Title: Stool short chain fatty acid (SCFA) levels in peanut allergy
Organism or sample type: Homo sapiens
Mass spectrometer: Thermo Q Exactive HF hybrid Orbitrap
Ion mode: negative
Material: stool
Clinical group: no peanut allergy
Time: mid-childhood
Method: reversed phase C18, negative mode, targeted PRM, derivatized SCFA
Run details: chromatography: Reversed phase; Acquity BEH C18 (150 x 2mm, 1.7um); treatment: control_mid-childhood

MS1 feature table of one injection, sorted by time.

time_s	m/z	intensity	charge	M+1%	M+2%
562	246.1578	7.5e5	1	10	9
562	163.0616	6.9e5	1	10	-
562	164.0456	3.3e5	1	7	-
562	171.0668	3.3e5	-	-	-
562	161.0459	3.0e5	-	-	-
562	160.0507	2.7e5	-	-	-
562	187.0618	2.7e5	-	-	-
562	177.0774	2.5e5	-	-	-
562	172.0620	2.5e5	-	-	-
562	216.0887	2.4e5	-	-	-
562	214.0730	2.2e5	-	-	-
562	178.0614	2.2e5	-	-	-
562	191.0568	2.1e5	-	-	-
562	205.0726	2.0e5	-	-	-
562	173.0461	1.9e5	-	-	-
562	179.0567	1.9e5	-	-	-
562	160.0619	1.9e5	-	-	-
562	193.0724	1.8e5	-	-	-
562	231.1811	1.8e5	-	-	-
562	198.0779	1.7e5	-	-	-
562	228.0888	1.6e5	-	-	-
562	190.0728	1.6e5	-	-	-
562	184.0622	1.5e5	-	-	-
562	232.0838	1.4e5	-	-	-
562	204.0885	1.4e5	-	-	-
562	194.0565	1.4e5	-	-	-
562	217.0727	1.3e5	-	-	-
562	174.0777	1.3e5	-	-	-
562	199.0620	1.3e5	-	-	-
562	218.0680	1.3e5	-	-	-
562	173.0825	1.3e5	-	-	-
562	151.0615	1.2e5	-	-	-
562	151.0503	1.1e5	-	-	-
562	154.0612	1.1e5	-	-	-
562	213.0890	1.1e5	-	-	-
562	176.0457	1.1e5	-	-	-
562	226.0732	1.1e5	-	-	-
562	225.0892	1.1e5	-	-	-
562	237.0894	1.0e5	-	-	-
562	176.0570	1.0e5	-	-	-
562	190.0616	9.9e4	-	-	-
562	275.0115	9.5e4	-	-	-
562	161.0823	9.5e4	-	-	-
562	180.0771	9.1e4	-	-	-
562	150.0663	8.9e4	-	-	-
562	207.0883	8.6e4	-	-	-
562	167.0565	8.5e4	-	-	-
562	170.0563	8.4e4	-	-	-
562	208.0723	8.3e4	-	-	-
562	234.0996	8.2e4	-	-	-
562	182.0563	8.2e4	-	-	-
562	172.0274	8.1e4	-	-	-
562	165.0409	8.1e4	-	-	-
562	259.0949	7.7e4	-	-	-
562	271.0951	7.6e4	-	-	-
562	177.0410	7.5e4	-	-	-
562	258.0995	7.3e4	-	-	-
562	221.0676	7.2e4	-	-	-
562	230.0681	6.7e4	-	-	-
562	159.0303	6.7e4	-	-	-
562	185.0462	6.7e4	-	-	-
562	200.0672	6.6e4	-	-	-
562	156.0558	6.6e4	-	-	-
562	168.0770	6.5e4	-	-	-
562	218.1044	6.5e4	-	-	-
562	274.0945	6.5e4	-	-	-
562	153.0296	6.4e4	-	-	-
563	245.1602	8.2e7	1	11	-
563	244.1543	1.1e7	-	-	-
563	281.1372	8.0e6	1	11	32
563	243.1482	1.3e6	-	-	-
563	280.1310	1.1e6	-	-	-
563	229.1654	6.3e5	1	10	-
563	313.1481	4.5e5	1	11	-
563	291.1661	2.7e5	1	19	-
563	492.3321	1.8e5	1	18	-
563	490.3223	1.7e5	-	-	-
563	279.1246	1.5e5	-	-	-
563	343.1280	1.2e5	-	-	-
563	344.0490	1.1e5	-	-	-
563	329.1930	1.0e5	1	25	-
563	228.1590	8.5e4	-	-	-
563	282.1345	7.0e4	-	-	-
563	308.1563	7.7e5	1	13	-
563	282.1280	3.0e5	-	-	-
563	359.1536	1.7e5	-	-	-
563	188.0571	1.7e5	-	-	-
563	210.0781	1.4e5	-	-	-
563	158.0463	1.3e5	-	-	-
563	185.0826	1.2e5	-	-	-
563	219.0884	1.2e5	-	-	-
563	220.0837	1.1e5	-	-	-
563	230.1045	1.0e5	-	-	-
563	229.0841	1.0e5	-	-	-
563	183.0669	1.0e5	-	-	-
563	255.0999	9.8e4	-	-	-
563	223.0834	9.4e4	-	-	-
563	184.0720	9.3e4	-	-	-
563	191.0932	9.3e4	-	-	-
563	206.0679	9.0e4	-	-	-
